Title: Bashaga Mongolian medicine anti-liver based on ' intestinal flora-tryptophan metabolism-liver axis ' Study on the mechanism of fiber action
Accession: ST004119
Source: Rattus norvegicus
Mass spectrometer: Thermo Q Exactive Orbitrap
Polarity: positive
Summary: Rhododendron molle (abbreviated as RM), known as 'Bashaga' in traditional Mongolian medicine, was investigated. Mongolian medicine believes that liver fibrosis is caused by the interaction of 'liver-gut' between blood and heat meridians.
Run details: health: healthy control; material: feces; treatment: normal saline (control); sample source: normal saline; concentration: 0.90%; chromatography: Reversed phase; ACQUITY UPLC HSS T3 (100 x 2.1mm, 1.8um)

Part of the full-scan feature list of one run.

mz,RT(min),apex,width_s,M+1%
573.452,10.56,8.6e5,36,50
545.875,10.56,7.7e5,6,-
371.241,10.56,6.4e5,21,-
335.167,10.56,4.6e5,9,-
245.226,10.56,4.4e5,9,-
445.278,10.56,4.0e5,19,-
625.502,10.56,3.8e5,13,-
180.990,10.56,3.7e5,19,-
663.480,10.56,3.6e5,28,-
162.907,10.56,3.4e5,64,-
143.959,10.56,3.3e5,26,-
224.012,10.56,2.9e5,30,-
426.234,10.56,2.4e5,28,-
167.982,10.56,2.3e5,15,-
633.471,10.59,1.5e6,15,43
523.863,10.59,1.0e6,8,76
479.313,10.59,9.6e5,11,-
376.194,10.59,5.8e5,11,-
611.429,10.59,5.0e5,26,-
153.011,10.59,3.9e5,66,-
243.084,10.59,2.8e5,36,-
453.334,10.63,1.7e6,24,39
469.344,10.63,1.1e6,11,-
479.350,10.63,1.1e6,11,-
413.342,10.63,8.0e5,11,-
378.194,10.63,7.4e5,8,-
293.248,10.63,7.3e5,8,-
398.242,10.63,6.8e5,39,-
431.353,10.63,6.4e5,43,-
128.951,10.63,5.4e5,41,-
415.321,10.63,4.7e5,17,-
360.228,10.63,4.1e5,81,-
556.531,10.63,3.9e5,17,-
641.439,10.63,3.1e5,17,-
852.604,10.63,2.7e5,13,-
435.444,10.63,2.3e5,13,-
660.453,10.63,2.1e5,24,-
166.098,10.63,1.3e5,24,-
507.232,10.63,1.1e5,21,-
504.307,10.66,1.3e6,15,52
